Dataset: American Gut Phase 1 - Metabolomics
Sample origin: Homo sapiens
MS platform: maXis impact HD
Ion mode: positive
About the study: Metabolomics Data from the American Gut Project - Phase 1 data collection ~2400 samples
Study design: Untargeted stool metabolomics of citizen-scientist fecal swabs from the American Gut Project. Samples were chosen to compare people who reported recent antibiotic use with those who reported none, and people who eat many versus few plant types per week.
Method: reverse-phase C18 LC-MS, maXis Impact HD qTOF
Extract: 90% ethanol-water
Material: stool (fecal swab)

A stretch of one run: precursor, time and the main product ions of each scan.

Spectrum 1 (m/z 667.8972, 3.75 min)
peak_mz | 87.041 | 89.058 | 102.064 | 117.087 | 131.062 | 133.085 | 151.060 | 155.099 | 166.089 | 177.112 | 188.102 | 193.050 | 221.135 | 232.126 | 243.151 | 247.147 | 265.162 | 281.097 | 283.184 | 339.713 | 349.188 | 518.310 | 537.846 | 656.902 | 657.291 | 657.408 | 657.897 | 659.385 | 659.880 | 665.425 | 665.919 | 667.899
RelativeIntensity | 14 | 51 | 18 | 15 | 9 | 100 | 8 | 10 | 7 | 48 | 7 | 11 | 14 | 13 | 20 | 7 | 27 | 7 | 10 | 8 | 12 | 14 | 8 | 36 | 8 | 15 | 9 | 25 | 21 | 41 | 38 | 82

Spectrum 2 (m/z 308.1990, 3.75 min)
peak_mz | 119.084 | 141.068 | 142.072 | 308.201
RelativeIntensity | 7 | 100 | 11 | 41

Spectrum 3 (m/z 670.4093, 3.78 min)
peak_mz | 80.052 | 87.042 | 89.059 | 102.071 | 103.038 | 115.959 | 124.078 | 133.084 | 144.073 | 146.093 | 166.089 | 167.066 | 175.097 | 177.110 | 190.122 | 199.137 | 221.134 | 232.132 | 239.150 | 243.121 | 243.149 | 267.184 | 283.190 | 289.061 | 351.196 | 353.716 | 362.146 | 371.235 | 378.091 | 523.279 | 574.694 | 641.877 | 659.898 | 667.361 | 667.906 | 668.395
RelativeIntensity | 7 | 13 | 77 | 16 | 8 | 9 | 19 | 100 | 7 | 9 | 12 | 7 | 15 | 60 | 13 | 16 | 47 | 8 | 10 | 10 | 16 | 7 | 8 | 11 | 7 | 7 | 8 | 8 | 8 | 7 | 8 | 8 | 8 | 15 | 28 | 28

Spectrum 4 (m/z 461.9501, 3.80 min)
peak_mz | 80.054 | 87.040 | 89.058 | 100.075 | 102.067 | 113.061 | 124.081 | 133.084 | 134.086 | 146.093 | 155.099 | 168.103 | 175.093 | 177.110 | 178.067 | 180.088 | 190.063 | 199.124 | 205.082 | 207.090 | 208.100 | 209.106 | 212.133 | 221.134 | 225.094 | 229.024 | 235.092 | 239.179 | 265.176 | 284.139 | 311.199 | 422.973 | 431.213 | 459.193 | 459.227 | 460.218
RelativeIntensity | 35 | 12 | 89 | 12 | 45 | 8 | 38 | 100 | 15 | 9 | 42 | 11 | 10 | 36 | 10 | 9 | 26 | 8 | 11 | 45 | 16 | 8 | 14 | 15 | 8 | 9 | 9 | 13 | 8 | 8 | 7 | 9 | 11 | 17 | 25 | 10

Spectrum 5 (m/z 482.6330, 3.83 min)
peak_mz | 80.058 | 89.058 | 90.064 | 97.857 | 102.067 | 103.039 | 117.089 | 124.080 | 133.055 | 133.084 | 134.089 | 142.089 | 144.078 | 146.093 | 155.099 | 166.088 | 168.094 | 177.113 | 188.085 | 188.104 | 195.090 | 197.116 | 201.113 | 208.140 | 210.117 | 215.128 | 242.127 | 243.119 | 243.153 | 265.175 | 271.119 | 302.180 | 375.195 | 421.249 | 467.911
RelativeIntensity | 14 | 100 | 11 | 9 | 21 | 10 | 12 | 13 | 9 | 100 | 10 | 9 | 24 | 28 | 39 | 18 | 8 | 29 | 9 | 17 | 9 | 18 | 8 | 9 | 19 | 25 | 11 | 8 | 17 | 12 | 10 | 12 | 12 | 14 | 9

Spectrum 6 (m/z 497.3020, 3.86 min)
peak_mz | 80.054 | 87.042 | 89.058 | 102.064 | 103.035 | 103.072 | 107.069 | 124.080 | 125.096 | 133.085 | 144.080 | 146.093 | 155.098 | 166.084 | 175.100 | 177.112 | 188.104 | 189.044 | 189.105 | 197.117 | 198.130 | 215.127 | 216.129 | 221.115 | 221.142 | 228.039 | 243.153 | 254.138 | 255.149 | 259.094 | 265.163 | 276.168 | 303.173 | 333.946 | 398.911 | 479.280
RelativeIntensity | 7 | 12 | 79 | 12 | 6 | 8 | 6 | 13 | 7 | 99 | 8 | 10 | 18 | 7 | 12 | 51 | 10 | 9 | 7 | 9 | 8 | 100 | 11 | 6 | 23 | 8 | 22 | 5 | 7 | 6 | 5 | 9 | 14 | 5 | 7 | 29

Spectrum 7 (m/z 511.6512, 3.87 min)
peak_mz | 80.047 | 87.039 | 89.059 | 102.067 | 103.037 | 115.071 | 131.073 | 133.085 | 134.085 | 137.068 | 146.095 | 155.099 | 166.089 | 177.111 | 188.102 | 197.121 | 199.095 | 199.122 | 210.116 | 215.127 | 216.126 | 219.126 | 221.134 | 232.127 | 241.144 | 259.152 | 283.167 | 292.836 | 301.844 | 303.182 | 436.255 | 479.259 | 497.299 | 504.300 | 505.957 | 508.953
RelativeIntensity | 5 | 6 | 56 | 6 | 13 | 5 | 6 | 27 | 8 | 5 | 9 | 13 | 11 | 41 | 4 | 8 | 8 | 9 | 18 | 100 | 10 | 7 | 8 | 5 | 7 | 14 | 6 | 5 | 5 | 10 | 5 | 7 | 18 | 7 | 11 | 5

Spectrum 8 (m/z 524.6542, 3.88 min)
peak_mz | 80.055 | 89.057 | 102.067 | 131.074 | 133.084 | 134.088 | 144.072 | 146.095 | 155.097 | 166.090 | 175.095 | 177.112 | 188.102 | 190.114 | 199.123 | 207.048 | 215.127 | 221.137 | 232.125 | 239.119 | 243.157 | 276.160 | 278.164 | 279.819 | 287.176 | 305.146 | 347.209 | 377.185 | 386.233 | 423.121 | 503.178 | 513.968
RelativeIntensity | 15 | 71 | 18 | 13 | 100 | 30 | 14 | 23 | 18 | 11 | 11 | 28 | 8 | 13 | 22 | 11 | 13 | 25 | 8 | 15 | 13 | 10 | 9 | 8 | 17 | 11 | 11 | 12 | 9 | 8 | 8 | 12

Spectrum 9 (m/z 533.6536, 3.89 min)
peak_mz | 80.054 | 89.058 | 107.075 | 124.080 | 131.070 | 133.084 | 144.079 | 146.093 | 155.097 | 166.090 | 168.106 | 175.085 | 177.111 | 188.099 | 190.112 | 199.104 | 199.127 | 210.112 | 215.139 | 221.141 | 232.121 | 233.011 | 237.023 | 243.156 | 252.167 | 254.142 | 261.148 | 281.162 | 286.189 | 287.174 | 327.208 | 364.171 | 391.189 | 475.242 | 528.296 | 531.241
RelativeIntensity | 14 | 55 | 7 | 10 | 8 | 100 | 12 | 12 | 9 | 14 | 6 | 6 | 48 | 11 | 6 | 6 | 6 | 10 | 6 | 9 | 15 | 6 | 6 | 11 | 6 | 15 | 8 | 6 | 6 | 7 | 7 | 9 | 7 | 8 | 6 | 9

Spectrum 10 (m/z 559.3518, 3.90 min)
peak_mz | 89.058 | 125.096 | 133.083 | 197.114 | 215.127 | 216.129 | 259.150 | 260.157 | 303.177 | 347.206 | 391.231 | 523.310 | 524.316 | 541.321 | 542.323 | 557.302 | 559.353
RelativeIntensity | 8 | 5 | 6 | 5 | 100 | 24 | 10 | 9 | 16 | 6 | 5 | 14 | 4 | 31 | 7 | 7 | 20

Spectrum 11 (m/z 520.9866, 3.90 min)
peak_mz | 80.055 | 87.042 | 89.058 | 89.124 | 102.066 | 124.078 | 133.085 | 134.088 | 146.040 | 155.098 | 164.106 | 165.089 | 166.091 | 168.108 | 175.087 | 177.112 | 188.092 | 197.131 | 210.116 | 219.056 | 221.138 | 228.127 | 231.104 | 232.129 | 247.098 | 252.946 | 256.160 | 261.133 | 283.169 | 301.217 | 309.186 | 327.160 | 355.224 | 411.149 | 441.203 | 519.271
RelativeIntensity | 20 | 33 | 73 | 8 | 29 | 14 | 100 | 9 | 8 | 40 | 24 | 8 | 17 | 9 | 7 | 37 | 8 | 8 | 7 | 8 | 33 | 7 | 8 | 14 | 12 | 7 | 8 | 7 | 8 | 10 | 12 | 8 | 8 | 8 | 9 | 46

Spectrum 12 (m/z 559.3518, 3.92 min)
peak_mz | 87.043 | 89.059 | 133.086 | 155.101 | 177.111 | 197.113 | 215.126 | 216.130 | 259.149 | 265.162 | 303.177 | 523.305 | 524.309 | 541.321 | 542.329 | 557.311 | 557.644 | 559.348
RelativeIntensity | 6 | 21 | 24 | 4 | 5 | 5 | 100 | 9 | 11 | 5 | 5 | 16 | 6 | 14 | 4 | 5 | 5 | 8

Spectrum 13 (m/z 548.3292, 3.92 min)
peak_mz | 80.054 | 87.042 | 89.058 | 111.070 | 131.070 | 133.086 | 144.075 | 145.876 | 155.098 | 177.110 | 188.100 | 190.117 | 199.121 | 201.120 | 212.144 | 218.112 | 221.134 | 222.147 | 232.129 | 258.150 | 265.165 | 280.176 | 298.175 | 371.206 | 379.240 | 391.182 | 435.204 | 437.227 | 481.523 | 485.229 | 501.189 | 527.986
RelativeIntensity | 14 | 19 | 63 | 16 | 15 | 73 | 8 | 8 | 35 | 100 | 13 | 8 | 19 | 7 | 11 | 8 | 45 | 8 | 8 | 8 | 13 | 9 | 8 | 13 | 7 | 8 | 10 | 12 | 8 | 9 | 9 | 8

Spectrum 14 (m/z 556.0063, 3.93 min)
peak_mz | 80.053 | 87.041 | 89.058 | 119.088 | 124.080 | 133.085 | 155.096 | 157.081 | 177.108 | 188.103 | 195.016 | 195.094 | 199.110 | 215.127 | 216.130 | 221.134 | 224.101 | 232.129 | 235.795 | 239.147 | 243.148 | 259.158 | 265.158 | 283.173 | 303.175 | 353.182 | 373.191 | 380.898 | 435.276 | 481.263 | 500.849 | 508.007 | 523.311 | 541.318 | 542.327 | 549.980
RelativeIntensity | 9 | 13 | 65 | 11 | 9 | 74 | 11 | 6 | 31 | 20 | 6 | 6 | 9 | 100 | 11 | 21 | 6 | 8 | 6 | 13 | 10 | 10 | 16 | 6 | 6 | 7 | 6 | 11 | 8 | 6 | 6 | 7 | 17 | 25 | 6 | 6

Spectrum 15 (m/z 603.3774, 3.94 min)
peak_mz | 89.057 | 125.096 | 133.084 | 177.108 | 197.115 | 215.127 | 216.131 | 241.141 | 259.150 | 260.158 | 303.177 | 567.336 | 568.335 | 585.344 | 603.378
RelativeIntensity | 10 | 4 | 9 | 5 | 7 | 100 | 12 | 5 | 22 | 4 | 9 | 19 | 5 | 14 | 26

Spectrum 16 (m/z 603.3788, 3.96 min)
peak_mz | 89.058 | 133.086 | 197.117 | 215.127 | 216.129 | 259.152 | 303.178 | 347.207 | 567.337 | 568.340 | 585.349 | 586.348 | 601.665 | 603.379
RelativeIntensity | 9 | 14 | 9 | 100 | 10 | 17 | 13 | 4 | 11 | 5 | 14 | 7 | 5 | 19

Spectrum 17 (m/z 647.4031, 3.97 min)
peak_mz | 89.058 | 133.084 | 215.126 | 216.132 | 217.135 | 259.152 | 303.178 | 611.365 | 629.379 | 630.380 | 644.002 | 647.406
RelativeIntensity | 7 | 9 | 100 | 10 | 6 | 21 | 15 | 6 | 7 | 5 | 4 | 16

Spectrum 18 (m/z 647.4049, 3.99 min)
peak_mz | 89.059 | 133.085 | 177.109 | 215.126 | 216.129 | 259.152 | 303.182 | 304.184 | 347.205 | 611.366 | 629.373 | 630.381 | 647.406
RelativeIntensity | 15 | 16 | 5 | 100 | 12 | 13 | 12 | 5 | 4 | 7 | 13 | 7 | 18

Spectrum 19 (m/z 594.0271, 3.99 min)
peak_mz | 89.059 | 90.066 | 95.047 | 97.064 | 102.065 | 103.042 | 117.089 | 124.078 | 133.084 | 155.101 | 161.112 | 175.089 | 177.113 | 178.085 | 199.121 | 210.114 | 219.108 | 221.140 | 225.039 | 236.125 | 252.164 | 256.170 | 265.168 | 345.182 | 361.752 | 371.286 | 387.931 | 402.722 | 441.149 | 470.277 | 500.800 | 591.035 | 591.221 | 591.311 | 591.660 | 592.305
RelativeIntensity | 100 | 9 | 7 | 9 | 30 | 10 | 19 | 25 | 82 | 11 | 8 | 14 | 55 | 12 | 18 | 12 | 10 | 39 | 7 | 9 | 8 | 11 | 18 | 24 | 10 | 8 | 9 | 9 | 9 | 10 | 9 | 8 | 13 | 23 | 9 | 13

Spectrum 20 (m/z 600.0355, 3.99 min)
peak_mz | 89.058 | 90.069 | 103.036 | 124.077 | 125.097 | 131.068 | 133.085 | 135.094 | 142.038 | 144.077 | 155.094 | 175.097 | 177.113 | 199.120 | 210.114 | 215.085 | 215.124 | 221.135 | 232.129 | 240.107 | 242.154 | 243.108 | 243.148 | 253.129 | 259.160 | 260.153 | 270.841 | 289.157 | 293.171 | 303.184 | 307.186 | 329.193 | 557.016 | 565.365 | 586.268 | 598.387
RelativeIntensity | 56 | 10 | 9 | 12 | 13 | 13 | 100 | 11 | 10 | 16 | 10 | 13 | 45 | 10 | 16 | 8 | 85 | 18 | 15 | 9 | 10 | 11 | 11 | 9 | 10 | 11 | 11 | 8 | 9 | 16 | 10 | 8 | 10 | 10 | 9 | 10

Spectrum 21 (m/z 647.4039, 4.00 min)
peak_mz | 89.057 | 90.060 | 125.096 | 133.084 | 197.117 | 215.126 | 216.127 | 241.143 | 259.148 | 285.169 | 303.175 | 347.209 | 392.239 | 611.359 | 629.367 | 630.378 | 644.009 | 647.406
RelativeIntensity | 9 | 4 | 5 | 17 | 11 | 100 | 12 | 5 | 13 | 5 | 17 | 5 | 6 | 12 | 13 | 7 | 6 | 35

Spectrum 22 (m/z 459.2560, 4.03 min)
peak_mz | 80.052 | 89.062 | 102.068 | 118.084 | 146.094 | 173.117 | 177.104 | 178.118 | 180.037 | 180.143 | 188.991 | 201.158 | 221.133 | 253.094 | 275.157 | 304.057 | 337.114 | 345.039 | 355.088 | 369.214 | 375.689 | 386.678 | 389.990 | 399.190 | 401.177 | 402.144 | 412.977 | 428.894 | 434.206 | 442.273 | 449.228 | 456.289 | 459.258
RelativeIntensity | 12 | 13 | 16 | 10 | 20 | 9 | 7 | 10 | 8 | 8 | 6 | 12 | 7 | 7 | 10 | 14 | 10 | 8 | 5 | 6 | 15 | 11 | 9 | 6 | 10 | 6 | 9 | 11 | 6 | 8 | 6 | 8 | 100

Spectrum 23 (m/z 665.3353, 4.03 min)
peak_mz | 128.060 | 133.092 | 146.097 | 147.067 | 160.113 | 177.109 | 185.112 | 205.077 | 215.125 | 216.097 | 221.101 | 221.133 | 222.139 | 225.028 | 225.176 | 238.078 | 252.079 | 290.927 | 376.227 | 383.195 | 408.188 | 464.246 | 466.315 | 503.779 | 522.179 | 524.087 | 555.303 | 607.324 | 608.334 | 613.330 | 618.695 | 626.044 | 627.554 | 662.387 | 663.398 | 665.344
RelativeIntensity | 6 | 8 | 10 | 6 | 10 | 6 | 8 | 6 | 7 | 10 | 6 | 10 | 8 | 6 | 10 | 8 | 7 | 7 | 8 | 8 | 6 | 9 | 10 | 13 | 6 | 6 | 6 | 12 | 8 | 9 | 8 | 8 | 7 | 9 | 9 | 100

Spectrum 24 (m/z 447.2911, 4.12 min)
peak_mz | 115.073 | 128.073 | 193.045 | 194.052 | 237.083 | 250.873 | 254.152 | 367.194 | 405.215 | 427.736 | 428.316 | 428.439 | 429.312 | 430.310 | 432.332 | 436.241 | 442.255 | 447.292
RelativeIntensity | 2 | 2 | 8 | 3 | 4 | 2 | 2 | 2 | 2 | 2 | 47 | 2 | 12 | 3 | 2 | 3 | 2 | 100

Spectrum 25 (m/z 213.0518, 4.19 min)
peak_mz | 90.904 | 123.116 | 129.933 | 131.931 | 141.068 | 153.093 | 165.124 | 169.065 | 213.055
RelativeIntensity | 9 | 6 | 7 | 5 | 13 | 9 | 7 | 12 | 100

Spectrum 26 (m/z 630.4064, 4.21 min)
peak_mz | 89.058 | 102.067 | 113.054 | 133.081 | 133.862 | 157.125 | 199.034 | 199.132 | 199.171 | 211.120 | 213.149 | 220.134 | 229.146 | 243.162 | 252.169 | 264.148 | 265.163 | 269.113 | 317.180 | 320.207 | 331.196 | 336.868 | 337.209 | 339.234 | 435.056 | 453.262 | 455.131 | 466.205 | 472.248 | 509.234 | 551.348 | 583.840 | 595.388 | 612.365 | 616.324 | 630.410
RelativeIntensity | 13 | 8 | 7 | 18 | 7 | 7 | 6 | 100 | 7 | 6 | 6 | 6 | 10 | 7 | 6 | 9 | 11 | 5 | 8 | 6 | 6 | 6 | 9 | 6 | 7 | 6 | 6 | 6 | 5 | 9 | 7 | 8 | 7 | 7 | 7 | 53

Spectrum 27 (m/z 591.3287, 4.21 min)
peak_mz | 83.086 | 87.043 | 89.062 | 97.055 | 139.115 | 155.100 | 157.083 | 177.120 | 181.122 | 186.130 | 199.131 | 253.765 | 263.094 | 299.136 | 325.124 | 333.182 | 334.187 | 335.183 | 341.696 | 346.192 | 362.157 | 389.199 | 391.174 | 392.206 | 438.242 | 466.235 | 467.232 | 503.327 | 529.281 | 544.321 | 564.245 | 571.271 | 578.315 | 587.020 | 589.326 | 591.329
RelativeIntensity | 4 | 10 | 4 | 4 | 4 | 9 | 4 | 4 | 5 | 5 | 19 | 6 | 5 | 10 | 3 | 4 | 5 | 4 | 6 | 5 | 4 | 3 | 3 | 5 | 4 | 29 | 9 | 4 | 3 | 4 | 3 | 4 | 4 | 5 | 9 | 100

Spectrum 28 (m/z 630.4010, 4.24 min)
peak_mz | 87.042 | 89.057 | 124.082 | 133.084 | 134.093 | 146.092 | 177.115 | 190.123 | 197.114 | 197.134 | 199.131 | 200.133 | 201.116 | 215.125 | 229.143 | 232.146 | 243.151 | 257.813 | 276.157 | 309.155 | 331.209 | 341.064 | 359.215 | 389.171 | 407.106 | 415.242 | 445.355 | 499.248 | 507.248 | 513.784 | 551.311 | 571.186 | 595.362 | 596.373 | 626.808 | 630.403
RelativeIntensity | 10 | 23 | 5 | 11 | 8 | 8 | 13 | 5 | 5 | 4 | 100 | 18 | 5 | 5 | 12 | 5 | 8 | 6 | 4 | 5 | 15 | 7 | 7 | 4 | 4 | 5 | 5 | 6 | 5 | 9 | 5 | 5 | 17 | 7 | 5 | 62

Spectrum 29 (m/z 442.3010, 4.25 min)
peak_mz | 89.059 | 117.089 | 133.059 | 143.105 | 144.108 | 177.117 | 194.984 | 297.090 | 425.267 | 426.275 | 438.153 | 440.165 | 440.311 | 442.300
RelativeIntensity | 5 | 8 | 4 | 100 | 4 | 5 | 4 | 5 | 14 | 5 | 4 | 4 | 5 | 19

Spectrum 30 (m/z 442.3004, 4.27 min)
peak_mz | 89.059 | 139.109 | 143.105 | 211.117 | 230.181 | 261.178 | 265.104 | 288.208 | 293.182 | 425.277 | 426.267 | 442.302
RelativeIntensity | 6 | 5 | 100 | 4 | 5 | 4 | 4 | 5 | 6 | 38 | 7 | 23

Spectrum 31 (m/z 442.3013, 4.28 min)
peak_mz | 104.080 | 133.081 | 143.105 | 144.109 | 177.110 | 193.098 | 283.062 | 334.027 | 360.256 | 425.273 | 426.286 | 428.812 | 440.240 | 440.269 | 440.323 | 442.302
RelativeIntensity | 4 | 7 | 100 | 15 | 12 | 4 | 5 | 6 | 6 | 29 | 5 | 4 | 5 | 6 | 6 | 9

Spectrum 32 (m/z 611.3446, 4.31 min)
peak_mz | 89.061 | 128.075 | 133.084 | 150.091 | 155.096 | 156.012 | 164.072 | 168.101 | 169.102 | 177.088 | 222.119 | 275.125 | 275.176 | 283.139 | 283.168 | 293.184 | 294.187 | 321.138 | 335.234 | 347.945 | 373.190 | 401.170 | 423.934 | 440.143 | 467.229 | 495.335 | 512.823 | 515.595 | 528.259 | 547.274 | 549.189 | 584.862 | 597.406 | 603.361 | 609.838 | 611.349
RelativeIntensity | 17 | 10 | 30 | 29 | 11 | 7 | 11 | 40 | 19 | 10 | 7 | 9 | 41 | 9 | 9 | 100 | 30 | 7 | 8 | 11 | 8 | 8 | 10 | 8 | 14 | 7 | 15 | 9 | 8 | 7 | 8 | 10 | 8 | 9 | 9 | 68

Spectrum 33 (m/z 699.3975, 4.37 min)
peak_mz | 150.091 | 174.089 | 192.099 | 207.141 | 210.111 | 220.097 | 222.111 | 264.125 | 268.126 | 275.185 | 280.117 | 282.132 | 283.137 | 319.202 | 337.145 | 346.143 | 347.202 | 379.226 | 389.209 | 390.203 | 405.202 | 407.217 | 408.222 | 409.224 | 468.201 | 510.125 | 527.968 | 559.245 | 634.933 | 681.395 | 699.397
RelativeIntensity | 6 | 16 | 18 | 6 | 6 | 10 | 5 | 6 | 5 | 6 | 8 | 22 | 11 | 7 | 6 | 4 | 13 | 16 | 7 | 7 | 8 | 100 | 26 | 5 | 4 | 4 | 4 | 5 | 4 | 4 | 8

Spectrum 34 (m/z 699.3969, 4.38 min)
peak_mz | 146.093 | 174.090 | 192.099 | 194.114 | 210.107 | 214.070 | 220.096 | 222.109 | 252.128 | 264.127 | 265.133 | 280.120 | 282.133 | 283.137 | 346.198 | 347.199 | 379.217 | 389.207 | 405.199 | 407.215 | 408.221 | 409.217 | 570.349 | 677.189 | 697.193 | 699.406
RelativeIntensity | 5 | 12 | 12 | 4 | 8 | 4 | 5 | 10 | 4 | 15 | 4 | 8 | 37 | 6 | 5 | 12 | 11 | 7 | 5 | 100 | 29 | 6 | 5 | 4 | 4 | 6

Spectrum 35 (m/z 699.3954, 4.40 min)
peak_mz | 174.093 | 192.096 | 220.099 | 222.105 | 254.137 | 264.125 | 271.146 | 282.133 | 285.175 | 303.173 | 335.203 | 347.197 | 379.221 | 380.225 | 389.201 | 407.216 | 408.224 | 681.386 | 696.526
RelativeIntensity | 13 | 11 | 4 | 7 | 8 | 22 | 6 | 30 | 4 | 4 | 5 | 12 | 11 | 5 | 5 | 100 | 33 | 5 | 4

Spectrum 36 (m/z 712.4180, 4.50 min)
peak_mz | 156.939 | 177.109 | 180.101 | 187.091 | 194.119 | 201.166 | 229.089 | 241.086 | 248.037 | 265.163 | 271.131 | 304.166 | 309.041 | 314.818 | 317.074 | 342.031 | 365.197 | 405.164 | 420.979 | 429.117 | 438.197 | 561.805 | 588.185 | 598.232 | 618.422 | 627.428 | 637.258 | 665.469 | 694.266 | 697.449 | 700.725 | 709.315 | 709.396 | 710.312 | 710.427 | 712.421
RelativeIntensity | 17 | 10 | 13 | 11 | 11 | 10 | 9 | 9 | 15 | 9 | 10 | 13 | 11 | 17 | 9 | 10 | 12 | 23 | 11 | 10 | 10 | 12 | 11 | 11 | 13 | 10 | 10 | 11 | 10 | 14 | 12 | 13 | 16 | 12 | 17 | 100

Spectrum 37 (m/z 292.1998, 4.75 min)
peak_mz | 93.069 | 141.068 | 142.072
RelativeIntensity | 7 | 100 | 12

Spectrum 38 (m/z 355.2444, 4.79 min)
peak_mz | 81.070 | 92.058 | 120.079 | 139.077 | 145.097 | 148.978 | 149.061 | 151.115 | 161.126 | 187.149 | 189.130 | 215.182 | 216.977 | 226.876 | 233.151 | 239.139 | 307.033 | 309.179 | 343.068 | 353.185 | 355.244
RelativeIntensity | 3 | 5 | 4 | 6 | 5 | 3 | 4 | 4 | 3 | 4 | 6 | 5 | 4 | 4 | 3 | 4 | 3 | 3 | 5 | 4 | 100

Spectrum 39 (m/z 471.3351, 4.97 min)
peak_mz | 133.083 | 171.137 | 172.139 | 453.305
RelativeIntensity | 4 | 100 | 12 | 15

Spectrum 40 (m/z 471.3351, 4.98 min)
peak_mz | 171.137 | 172.140 | 453.305 | 454.309
RelativeIntensity | 100 | 10 | 17 | 4
